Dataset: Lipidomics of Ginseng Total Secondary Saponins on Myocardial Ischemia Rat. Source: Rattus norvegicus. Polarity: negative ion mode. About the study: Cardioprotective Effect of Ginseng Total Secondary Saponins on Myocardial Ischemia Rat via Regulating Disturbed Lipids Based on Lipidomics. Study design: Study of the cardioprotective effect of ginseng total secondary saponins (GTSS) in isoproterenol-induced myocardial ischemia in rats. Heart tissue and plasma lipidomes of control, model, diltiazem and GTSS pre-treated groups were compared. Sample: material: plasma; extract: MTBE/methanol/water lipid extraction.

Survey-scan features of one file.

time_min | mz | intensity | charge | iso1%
11.71 | 618.478 | 6.7e3 | - | -
11.71 | 723.419 | 5.5e3 | - | -
11.71 | 775.477 | 2.5e3 | - | -
11.71 | 628.413 | 1.8e3 | - | -
11.73 | 822.531 | 1.1e4 | 1 | 42
11.73 | 806.498 | 6.2e3 | - | -
11.73 | 665.381 | 6.1e3 | - | -
11.73 | 479.357 | 5.9e3 | 1 | 31
11.73 | 901.547 | 4.7e3 | - | -
11.73 | 505.351 | 4.5e3 | - | -
11.73 | 811.384 | 4.4e3 | - | -
11.73 | 836.565 | 9.9e2 | - | -
11.75 | 643.399 | 1.2e4 | - | -
11.75 | 670.418 | 7.7e3 | 1 | 25
11.75 | 829.511 | 5.3e3 | - | -
11.75 | 633.438 | 4.9e3 | 1 | 38
11.77 | 803.510 | 9.7e3 | 1 | 41
11.77 | 1151.710 | 9.3e3 | 1 | 58
11.77 | 830.529 | 6.0e3 | 1 | 53
11.77 | 819.504 | 5.1e3 | 1 | 32
11.77 | 744.424 | 4.9e3 | 1 | 42
11.77 | 557.458 | 2.9e3 | - | -
11.77 | 426.787 | 1.8e3 | - | -
11.79 | 519.373 | 9.5e3 | - | -
11.79 | 966.663 | 6.6e3 | 1 | 47
11.79 | 871.498 | 3.7e3 | - | -
11.79 | 898.515 | 3.6e3 | - | -
11.79 | 850.563 | 3.5e3 | - | -
11.79 | 830.563 | 3.2e3 | - | -
11.79 | 506.336 | 2.2e3 | - | -
11.80 | 949.508 | 8.3e3 | 1 | 56
11.80 | 949.673 | 5.6e3 | - | -
11.80 | 627.409 | 5.4e3 | - | -
11.80 | 915.552 | 5.3e3 | - | -
11.80 | 814.502 | 4.9e3 | - | -
11.80 | 440.759 | 3.8e3 | - | -
11.80 | 939.482 | 3.7e3 | - | -
11.80 | 838.517 | 3.0e3 | - | -
11.80 | 831.490 | 2.6e3 | - | -
11.82 | 724.507 | 1.1e4 | 1 | 27
11.82 | 966.550 | 8.3e3 | - | -
11.82 | 600.391 | 5.4e3 | - | -
11.82 | 916.535 | 4.0e3 | - | -
11.84 | 842.556 | 4.7e3 | - | -
11.84 | 791.492 | 3.1e3 | - | -
11.86 | 762.508 | 1.1e4 | 1 | 43
11.88 | 818.556 | 1.1e4 | - | -
11.88 | 771.566 | 1.1e4 | 1 | 43
11.88 | 907.535 | 7.0e3 | 1 | 63
11.88 | 680.488 | 3.4e3 | - | -
11.88 | 875.536 | 2.4e3 | - | -
11.89 | 765.577 | 1.1e4 | - | -
11.89 | 915.478 | 1.1e4 | - | -
11.89 | 942.498 | 8.6e3 | 1 | 49
11.89 | 807.503 | 7.5e3 | - | -
11.89 | 885.556 | 2.0e3 | - | -
11.91 | 993.495 | 7.5e3 | - | -
11.91 | 764.525 | 3.8e3 | - | -
11.91 | 857.733 | 2.5e3 | - | -
11.91 | 917.473 | 2.5e3 | - | -
11.91 | 857.199 | 2.2e3 | 2 | 135
11.93 | 428.765 | 1.3e4 | - | -
11.93 | 864.532 | 1.0e4 | 1 | 42
11.93 | 891.551 | 8.9e3 | 1 | 54
11.93 | 437.286 | 4.6e3 | - | -
11.93 | 824.524 | 2.5e3 | - | -
11.93 | 810.529 | 2.0e3 | - | -
11.93 | 858.641 | 1.9e3 | - | -
11.93 | 857.899 | 1.8e3 | - | -
11.93 | 857.211 | 1.7e3 | - | -
11.93 | 858.260 | 1.5e3 | 3 | 231
11.93 | 857.768 | 1.5e3 | 3 | 90
11.95 | 892.533 | 5.6e3 | 1 | 65
11.95 | 802.563 | 3.8e3 | - | -
11.95 | 891.478 | 3.3e3 | - | -
11.95 | 883.480 | 1.9e3 | - | -
11.96 | 416.759 | 1.2e4 | - | -
11.96 | 828.578 | 4.8e3 | - | -
11.96 | 854.599 | 1.3e3 | - | -
11.98 | 847.598 | 1.1e4 | 1 | 43
11.98 | 759.567 | 9.5e3 | 1 | 37
11.98 | 778.569 | 8.1e3 | - | -
11.98 | 782.498 | 5.2e3 | - | -
11.98 | 790.517 | 4.2e3 | - | -
11.98 | 441.773 | 1.9e3 | - | -
12.00 | 441.767 | 9.7e3 | 2 | 52
12.00 | 951.523 | 9.1e3 | 1 | 62
12.00 | 908.521 | 5.3e3 | - | -
12.00 | 400.272 | 5.1e3 | - | -
12.00 | 649.469 | 4.1e3 | - | -
12.00 | 875.502 | 1.3e3 | - | -
12.02 | 842.544 | 3.5e3 | - | -
12.03 | 817.536 | 9.4e3 | - | -
12.03 | 429.767 | 4.5e3 | - | -
12.03 | 745.484 | 3.8e3 | - | -
12.03 | 870.588 | 3.7e3 | - | -
12.05 | 860.584 | 6.4e3 | - | -
12.05 | 856.550 | 5.7e3 | - | -
12.07 | 986.538 | 5.7e3 | - | -
12.07 | 910.520 | 3.8e3 | - | -
12.07 | 935.542 | 2.9e3 | - | -
12.09 | 934.524 | 5.9e3 | - | -
12.09 | 850.258 | 3.8e3 | 1 | 70
12.09 | 851.183 | 2.7e3 | - | -
12.10 | 851.481 | 9.5e3 | - | -
12.10 | 851.665 | 7.7e3 | - | -
12.10 | 850.764 | 7.0e3 | 1 | 59
12.10 | 851.673 | 6.8e3 | - | -
12.10 | 850.810 | 6.6e3 | - | -
12.10 | 850.825 | 6.5e3 | - | -
12.10 | 851.691 | 6.2e3 | - | -
12.10 | 739.535 | 6.0e3 | - | -
12.10 | 850.781 | 5.6e3 | 2 | 72
12.10 | 850.860 | 5.5e3 | 2 | 93
12.10 | 850.284 | 5.4e3 | 2 | 149
12.10 | 850.311 | 5.3e3 | 2 | 107
12.10 | 850.834 | 5.3e3 | 2 | 87
12.10 | 850.939 | 5.2e3 | 2 | 124
12.10 | 850.895 | 5.1e3 | 3 | 80
12.10 | 850.293 | 5.1e3 | 2 | 147
12.10 | 850.843 | 5.1e3 | 2 | 73
12.10 | 850.268 | 5.0e3 | 2 | 145
12.10 | 850.922 | 4.9e3 | 2 | 131
12.10 | 889.572 | 4.6e3 | - | -
12.10 | 850.878 | 4.5e3 | 3 | 79
12.10 | 850.200 | 4.5e3 | - | -
12.10 | 850.869 | 4.4e3 | 3 | 83
12.10 | 850.241 | 4.3e3 | 2 | 153
12.10 | 850.224 | 4.3e3 | 1 | 82
12.10 | 851.761 | 4.2e3 | - | -
12.10 | 850.886 | 4.2e3 | 3 | 98
12.10 | 850.930 | 4.2e3 | 2 | 161
12.10 | 850.912 | 4.1e3 | 2 | 147
12.10 | 851.166 | 4.0e3 | - | -
12.10 | 850.851 | 4.0e3 | 3 | 92
12.10 | 851.280 | 3.7e3 | 2 | 76
12.10 | 851.726 | 3.6e3 | - | -
12.10 | 850.249 | 3.5e3 | 1 | 75
12.10 | 851.124 | 3.4e3 | 3 | 214
12.10 | 850.991 | 3.3e3 | 1 | 80
12.10 | 850.190 | 3.2e3 | - | -
12.10 | 850.114 | 3.2e3 | - | -
12.10 | 851.151 | 3.2e3 | - | -
12.10 | 747.847 | 2.9e3 | - | -
12.10 | 850.015 | 2.9e3 | 3 | 237
12.10 | 850.172 | 2.9e3 | - | -
12.10 | 849.975 | 2.8e3 | 3 | 206
12.10 | 851.778 | 2.7e3 | - | -
12.10 | 851.840 | 2.7e3 | - | -
12.10 | 850.136 | 2.6e3 | - | -
12.10 | 850.161 | 2.4e3 | - | -
12.10 | 849.961 | 2.3e3 | 3 | 185
12.10 | 852.092 | 2.3e3 | - | -
12.10 | 850.085 | 2.2e3 | - | -
12.10 | 850.067 | 2.2e3 | - | -
12.10 | 850.050 | 2.1e3 | - | -
12.10 | 747.194 | 2.1e3 | - | -
12.12 | 851.411 | 6.2e3 | 3 | 83
12.12 | 850.974 | 5.3e3 | 1 | 51
12.12 | 747.799 | 4.8e3 | - | -
12.12 | 850.904 | 4.3e3 | 3 | 94
12.12 | 850.956 | 4.1e3 | 3 | 99
12.12 | 747.895 | 4.0e3 | 2 | 53
12.12 | 747.273 | 3.6e3 | 2 | 99
12.12 | 850.215 | 3.6e3 | - | -
12.12 | 747.287 | 3.4e3 | 2 | 126
12.12 | 850.947 | 3.2e3 | 3 | 128
12.12 | 850.232 | 3.0e3 | - | -
12.12 | 851.886 | 3.0e3 | - | -
12.12 | 747.117 | 2.3e3 | - | -
12.14 | 847.536 | 1.2e4 | - | -
12.14 | 747.852 | 4.7e3 | - | -
12.14 | 747.314 | 4.1e3 | 2 | 107
12.14 | 850.179 | 3.9e3 | - | -
12.14 | 747.204 | 3.8e3 | - | -
12.14 | 869.582 | 3.5e3 | - | -
12.14 | 747.881 | 3.5e3 | 2 | 61
12.14 | 747.267 | 3.5e3 | - | -
12.14 | 747.326 | 3.4e3 | 2 | 118
12.14 | 747.295 | 3.4e3 | 2 | 102
12.14 | 747.941 | 3.3e3 | 2 | 140
12.14 | 747.866 | 3.0e3 | - | -
12.14 | 747.965 | 3.0e3 | - | -
12.14 | 747.913 | 2.3e3 | - | -
12.14 | 747.126 | 2.2e3 | - | -
12.14 | 748.813 | 1.7e3 | - | -
12.15 | 687.546 | 9.5e3 | - | -
12.15 | 869.557 | 8.7e3 | - | -
12.15 | 838.562 | 6.7e3 | - | -
12.15 | 747.320 | 4.2e3 | 2 | 104
12.15 | 747.279 | 3.6e3 | 2 | 110
12.15 | 747.993 | 2.6e3 | - | -
12.15 | 747.219 | 2.6e3 | - | -
12.15 | 747.874 | 2.5e3 | - | -
12.17 | 897.550 | 4.6e3 | - | -
12.17 | 747.860 | 3.1e3 | - | -
12.19 | 837.587 | 1.2e4 | - | -
12.19 | 809.519 | 9.4e3 | - | -
12.22 | 910.524 | 6.9e3 | - | -
12.23 | 886.441 | 1.1e4 | - | -
